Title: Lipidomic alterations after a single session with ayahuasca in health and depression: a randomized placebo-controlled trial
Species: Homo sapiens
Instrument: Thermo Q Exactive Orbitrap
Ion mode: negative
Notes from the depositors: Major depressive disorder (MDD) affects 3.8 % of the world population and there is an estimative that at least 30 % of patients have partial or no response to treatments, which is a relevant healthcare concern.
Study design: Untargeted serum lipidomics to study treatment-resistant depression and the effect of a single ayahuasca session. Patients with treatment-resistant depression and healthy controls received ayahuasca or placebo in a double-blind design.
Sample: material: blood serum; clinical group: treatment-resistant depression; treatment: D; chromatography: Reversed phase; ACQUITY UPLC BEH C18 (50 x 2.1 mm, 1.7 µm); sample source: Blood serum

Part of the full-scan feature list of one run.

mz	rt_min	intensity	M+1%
248.0800	1.48	9.0e4	-
753.1893	1.50	2.0e5	45
319.0338	1.51	7.9e4	-
499.1712	1.54	2.1e5	-
817.2021	1.54	1.6e5	-
987.0913	1.54	1.3e5	63
393.9046	1.55	1.2e5	-
431.1836	1.56	2.3e5	-
355.1675	1.56	9.6e4	-
225.1861	1.59	3.8e5	22
234.1026	1.59	1.6e5	-
512.8385	1.59	1.0e5	-
292.9460	1.61	4.4e5	-
125.9001	1.64	1.2e5	-
164.0387	1.64	7.8e4	-
375.8941	1.66	1.6e5	-
689.1765	1.66	8.3e4	-
546.2591	1.67	1.2e5	29
220.1191	1.67	1.0e5	-
457.2357	1.69	1.4e5	-
140.9865	1.69	9.5e4	-
365.8886	1.69	9.4e4	-
172.9659	1.69	8.2e4	-
209.9690	1.70	3.6e5	-
144.0272	1.70	1.7e5	-
543.2841	1.70	7.7e4	-
294.8883	1.71	1.8e5	-
753.1892	1.71	1.2e5	-
190.8946	1.71	1.1e5	-
146.9612	1.71	1.0e5	-
436.8581	1.71	8.3e4	-
442.2654	1.71	7.6e4	-
130.9922	1.72	3.5e5	-
121.9441	1.72	3.3e5	-
346.8787	1.72	2.2e5	-
391.9083	1.74	4.4e5	-
125.0432	1.74	3.9e5	-
188.8976	1.74	1.4e5	-
295.9202	1.74	1.1e5	-
433.9552	1.74	1.0e5	-
140.9129	1.74	8.1e4	-
434.8613	1.75	3.8e5	-
469.8854	1.76	1.2e5	-
256.9195	1.76	1.0e5	-
313.0788	1.76	9.3e4	-
817.2023	1.77	1.5e5	-
355.9779	1.79	3.7e5	-
364.8892	1.79	3.2e5	-
293.8911	1.79	2.6e5	-
372.8657	1.79	1.0e5	-
125.9000	1.79	9.2e4	-
373.8976	1.80	1.3e5	-
435.8611	1.80	1.1e5	-
312.8989	1.81	2.3e5	-
572.8051	1.81	1.3e5	38
494.8279	1.81	7.7e4	-
136.9360	1.81	7.7e4	-
392.9057	1.82	3.0e5	-
311.9016	1.82	2.7e5	-
348.8756	1.82	1.0e5	-
251.2018	1.82	9.1e4	-
289.9087	1.82	8.5e4	-
334.8966	1.84	1.5e5	-
279.9178	1.84	1.1e5	-
197.9631	1.86	2.0e5	-
147.9630	1.86	1.4e5	-
230.0282	1.86	1.3e5	-
142.0121	1.87	8.6e4	-
336.9097	1.89	4.3e5	15
496.8901	1.89	1.9e5	-
314.9820	1.89	1.6e5	-
197.0796	1.89	1.4e5	-
881.2139	1.89	1.2e5	-
285.1346	1.89	7.4e4	-
194.9398	1.90	3.0e5	-
256.9580	1.90	2.0e5	-
440.8948	1.90	1.6e5	-
331.1399	1.90	1.5e5	-
297.0080	1.90	1.3e5	-
560.9365	1.90	1.3e5	-
604.9008	1.90	1.3e5	-
283.0287	1.90	1.1e5	-
731.0124	1.90	1.0e5	-
183.0048	1.90	9.7e4	-
463.0124	1.91	4.9e5	-
282.9482	1.91	4.7e5	-
377.0582	1.91	4.7e5	22
567.0062	1.91	4.4e5	-
582.9732	1.91	4.2e5	-
686.9581	1.91	4.1e5	-
478.9340	1.91	4.0e5	-
118.9696	1.91	3.9e5	-
526.9880	1.91	3.8e5	-
181.0094	1.91	3.7e5	-
390.0006	1.91	3.3e5	-
358.9949	1.91	2.8e5	-
664.9224	1.91	2.7e5	-
410.9875	1.91	2.6e5	-
364.9786	1.91	2.5e5	-
649.0090	1.91	2.4e5	-
664.9761	1.91	2.3e5	-
627.0180	1.91	2.2e5	-
467.3112	1.91	2.2e5	-
768.9615	1.91	2.2e5	-
417.2128	1.91	2.2e5	-
401.2177	1.91	2.1e5	-
317.1606	1.91	2.1e5	-
446.9544	1.91	2.0e5	-
608.9903	1.91	1.9e5	-
282.9755	1.91	1.8e5	-
225.9944	1.91	1.7e5	-
446.9820	1.91	1.7e5	-
198.9756	1.91	1.6e5	-
331.0000	1.91	1.6e5	-
329.1601	1.91	1.6e5	-
537.3463	1.91	1.6e5	-
472.0040	1.91	1.5e5	-
591.0244	1.91	1.5e5	-
561.3074	1.91	1.5e5	-
389.0762	1.91	1.5e5	-
821.0031	1.91	1.4e5	-
578.8926	1.91	1.3e5	-
359.1713	1.91	1.3e5	-
313.1656	1.91	1.3e5	-
259.1189	1.91	1.2e5	-
445.2440	1.91	9.8e4	-
357.1922	1.91	9.5e4	-
178.0446	1.91	9.4e4	-
287.1140	1.91	9.2e4	-
371.1701	1.91	9.2e4	-
415.1969	1.91	8.9e4	-
183.0639	1.91	8.2e4	-
377.0035	1.91	7.7e4	-
452.2945	1.91	7.3e4	-
509.0213	1.92	4.7e5	-
127.9965	1.92	4.7e5	-
545.0152	1.92	4.6e5	-
200.9452	1.92	4.6e5	-
574.9937	1.92	3.6e5	-
492.9902	1.92	3.5e5	-
656.9969	1.92	3.4e5	-
582.9193	1.92	3.2e5	-
738.9992	1.92	2.6e5	-
271.1190	1.92	1.9e5	-
522.8977	1.92	1.8e5	-
307.9977	1.92	1.6e5	-
276.9918	1.92	1.5e5	-
660.8413	1.92	1.4e5	-
431.2288	1.92	1.3e5	-
194.9886	1.92	1.2e5	-
337.2362	1.92	1.2e5	-
389.1812	1.92	1.1e5	-
322.9485	1.92	9.2e4	-
364.9511	1.93	2.9e5	-
255.9603	1.93	2.9e5	-
660.8960	1.93	1.6e5	-
600.8745	1.93	1.4e5	-
331.1761	1.93	1.2e5	-
638.8594	1.93	1.1e5	-
299.1501	1.93	9.4e4	-
434.9413	1.93	8.8e4	-
500.9160	1.95	4.9e5	42
301.2175	1.95	3.3e5	-
129.9758	1.95	2.9e5	-
238.9939	1.95	2.1e5	-
140.9977	1.95	1.5e5	-
277.9428	1.95	1.3e5	-
327.0006	1.95	1.3e5	-
155.0325	1.96	1.2e5	-
176.9837	1.96	1.0e5	-
125.0432	1.96	9.4e4	-
479.9337	1.96	8.2e4	-
231.1754	1.97	2.6e5	-
397.9307	1.97	1.8e5	-
197.9632	1.98	2.5e5	-
300.0096	1.98	9.1e4	-
474.9082	1.98	8.7e4	-
175.0976	1.98	7.6e4	-
415.8871	1.98	7.4e4	-
121.9441	2.00	4.0e5	-
234.1580	2.00	2.4e5	-
230.0280	2.00	1.6e5	-
147.9630	2.00	1.4e5	-
396.8766	2.00	1.1e5	-
148.9701	2.01	2.5e5	-
279.9178	2.01	1.2e5	-
254.9066	2.01	9.5e4	-
271.2281	2.01	8.2e4	-
214.9686	2.01	7.5e4	-
146.9598	2.03	1.3e5	-
247.1703	2.05	2.2e5	-
816.5757	2.06	7.4e4	-
654.8082	2.07	9.0e4	-
113.0609	2.07	8.6e4	-
300.9122	2.10	9.8e4	-
234.9758	2.11	1.1e5	-
359.2204	2.11	1.1e5	-
218.9634	2.14	9.8e4	-
299.2015	2.16	9.5e4	-
146.9724	2.18	1.1e5	-
186.1136	2.18	8.0e4	-
156.9515	2.19	7.9e4	-
309.2049	2.21	1.7e5	-
274.9718	2.22	3.5e5	-
323.1897	2.22	1.1e5	-
279.9180	2.24	1.1e5	-
125.9001	2.24	8.5e4	-
172.9655	2.24	7.8e4	-
409.2359	2.26	1.5e5	-
171.0663	2.26	7.5e4	-
162.9399	2.28	1.3e5	-
320.9970	2.29	2.7e5	-
412.9048	2.29	2.1e5	-
238.9940	2.29	2.0e5	-
352.9381	2.29	1.3e5	-
330.9017	2.31	2.5e5	-
142.9751	2.31	1.5e5	-
408.8791	2.31	1.0e5	-
146.9609	2.31	9.9e4	-
374.9198	2.31	8.0e4	-
270.9352	2.32	1.7e5	-
141.0541	2.32	1.7e5	-
140.9736	2.32	1.3e5	-
430.8607	2.32	1.3e5	-
589.3383	2.32	9.9e4	-
330.9559	2.37	1.4e5	-
146.9597	2.37	1.1e5	-
146.9738	2.39	9.5e4	-
172.9653	2.39	8.1e4	-
433.3171	2.39	7.3e4	-
307.1223	2.40	2.7e5	-
333.2284	2.40	1.2e5	-
125.9000	2.40	9.0e4	-
165.0408	2.40	8.6e4	-
334.9929	2.42	8.0e4	-
375.8940	2.45	1.8e5	-
467.3123	2.45	1.5e5	-
436.8582	2.45	7.9e4	-
494.8281	2.47	1.1e5	-
314.8733	2.47	1.0e5	-
335.2205	2.49	3.7e5	21
349.2052	2.50	2.5e5	-
356.9765	2.50	9.5e4	-
293.9455	2.51	1.1e5	-
376.8911	2.51	9.6e4	-
392.9063	2.53	3.3e5	-
435.8610	2.53	1.3e5	-
149.0607	2.53	7.8e4	-
146.9610	2.55	1.1e5	-
146.9723	2.55	1.0e5	-
233.9783	2.56	1.4e5	-
512.8385	2.56	1.3e5	-
452.8728	2.56	7.5e4	-
140.9734	2.58	1.3e5	-
332.8840	2.60	1.2e5	-
434.8613	2.61	4.3e5	-
140.9129	2.61	9.9e4	-
291.1966	2.61	8.6e4	-
294.8883	2.64	2.3e5	-
125.8999	2.66	7.9e4	-
385.2362	2.69	1.4e5	-
399.2209	2.70	8.7e4	-
311.9016	2.71	4.1e5	-
141.0113	2.78	2.8e5	-
140.9730	2.78	1.5e5	-
431.3015	2.79	1.7e5	26
534.8206	2.79	9.9e4	-
125.9001	2.79	8.8e4	-
157.0505	2.84	7.5e4	-
352.9488	2.85	1.0e5	-
294.9426	2.85	7.6e4	-
146.9718	2.86	1.0e5	-
430.8356	2.89	1.7e5	-
467.3124	2.89	1.6e5	-
146.9720	2.89	1.1e5	-
470.8280	2.89	8.8e4	-
312.8989	2.92	2.5e5	-
248.0800	2.94	7.7e4	-
293.8912	2.97	3.3e5	-
572.8056	2.97	1.3e5	-
508.8127	2.99	1.2e5	-
279.2460	2.99	7.7e4	-
442.8667	3.00	1.4e5	-
187.1340	3.00	8.5e4	-
453.1981	3.01	1.4e5	-
443.2398	3.01	1.3e5	-
417.2678	3.01	9.5e4	-
129.0194	3.01	8.9e4	-
274.8795	3.01	7.6e4	-
141.0114	3.02	2.6e5	-
437.2225	3.02	1.5e5	-
237.9505	3.02	1.1e5	-
173.0819	3.02	1.0e5	-
337.1914	3.02	7.4e4	-
146.9597	3.04	1.1e5	-
467.2861	3.04	7.9e4	-
350.8501	3.04	7.5e4	-
188.0353	3.05	1.4e5	-
140.9722	3.05	1.4e5	-
315.9273	3.06	3.8e5	-
524.2784	3.06	1.7e5	50
348.2755	3.07	4.6e5	-
295.9203	3.07	2.3e5	-
547.8628	3.08	8.7e4	-
340.2032	3.10	7.3e4	-
355.9779	3.12	4.5e5	-
433.9551	3.13	1.2e5	-
337.1428	3.15	3.8e5	27
234.9288	3.15	1.2e5	-
347.1715	3.16	4.6e5	-
448.8463	3.17	1.1e5	-
258.9163	3.17	7.9e4	-
329.2486	3.18	4.7e5	26
494.8282	3.18	8.5e4	-
372.8652	3.20	1.5e5	-
349.2789	3.20	1.2e5	-
125.9001	3.20	1.2e5	-
146.9604	3.20	1.2e5	-
334.8967	3.21	3.1e5	-
327.1808	3.21	8.2e4	-
141.0616	3.22	1.2e5	-
500.2782	3.23	2.0e5	-
442.9796	3.23	1.2e5	-
339.2903	3.24	8.3e4	-
412.8951	3.26	1.8e5	-
217.0863	3.26	1.7e5	-
366.9935	3.26	1.6e5	-
490.8732	3.26	1.4e5	-
329.1606	3.26	8.2e4	-
251.1480	3.26	8.1e4	-
300.0095	3.27	4.9e5	-
140.9863	3.27	1.0e5	-
472.9171	3.27	9.6e4	-
434.9320	3.28	1.4e5	-
216.9187	3.29	2.2e5	-
274.9621	3.29	8.3e4	-
227.1291	3.29	7.4e4	-
111.0201	3.31	8.3e4	-
494.8989	3.31	7.9e4	-
358.9515	3.31	7.9e4	-
217.0118	3.32	3.7e5	-
117.0558	3.32	8.6e4	-
209.9341	3.33	2.3e5	-
314.9805	3.33	2.2e5	-
179.0713	3.33	7.7e4	-
330.8927	3.34	2.4e5	-
532.9814	3.34	1.9e5	-
467.3123	3.34	1.8e5	-
125.8998	3.34	1.1e5	-
276.9313	3.34	1.1e5	-
406.9361	3.34	8.1e4	-
194.9557	3.36	2.0e5	-
201.0147	3.36	1.3e5	-
550.8399	3.36	1.0e5	-
216.9889	3.37	1.9e5	-
217.0893	3.37	1.9e5	-
393.9042	3.37	1.8e5	-
378.9852	3.37	1.4e5	-
178.9783	3.37	9.0e4	-
218.9992	3.38	4.6e5	-
216.9943	3.38	4.1e5	-
614.9845	3.38	1.7e5	-
345.0343	3.38	1.3e5	-
501.0263	3.38	9.3e4	-
394.9814	3.39	3.6e5	29
379.0039	3.39	3.1e5	36
360.9767	3.39	3.1e5	-
318.9950	3.39	3.0e5	-
476.9847	3.39	2.9e5	-
314.9158	3.39	2.9e5	-
400.9983	3.39	2.6e5	31
203.9909	3.39	2.1e5	-
392.8927	3.39	1.2e5	-
159.0149	3.39	1.2e5	-
344.0387	3.39	1.1e5	-
523.0210	3.39	1.1e5	-
229.1444	3.39	9.7e4	-
568.9483	3.39	9.7e4	-
127.8973	3.39	7.5e4	-
357.1922	3.39	7.5e4	-
216.9921	3.40	4.9e5	-
256.9460	3.40	4.4e5	-
267.2331	3.40	3.7e5	-
174.9924	3.40	3.0e5	-
408.8697	3.40	1.7e5	-
203.9827	3.40	1.3e5	-
222.9765	3.40	1.1e5	-
216.9858	3.40	1.1e5	-
178.9507	3.40	9.7e4	-
418.9546	3.40	7.6e4	-
346.8786	3.42	3.7e5	-
344.9990	3.42	2.2e5	-
269.0132	3.42	2.0e5	-
428.9150	3.42	1.4e5	-
451.8752	3.42	1.3e5	-
154.0622	3.42	1.1e5	-
194.9818	3.42	1.1e5	-
301.0107	3.42	9.8e4	-
309.0321	3.42	9.1e4	-
441.0178	3.43	4.0e5	23
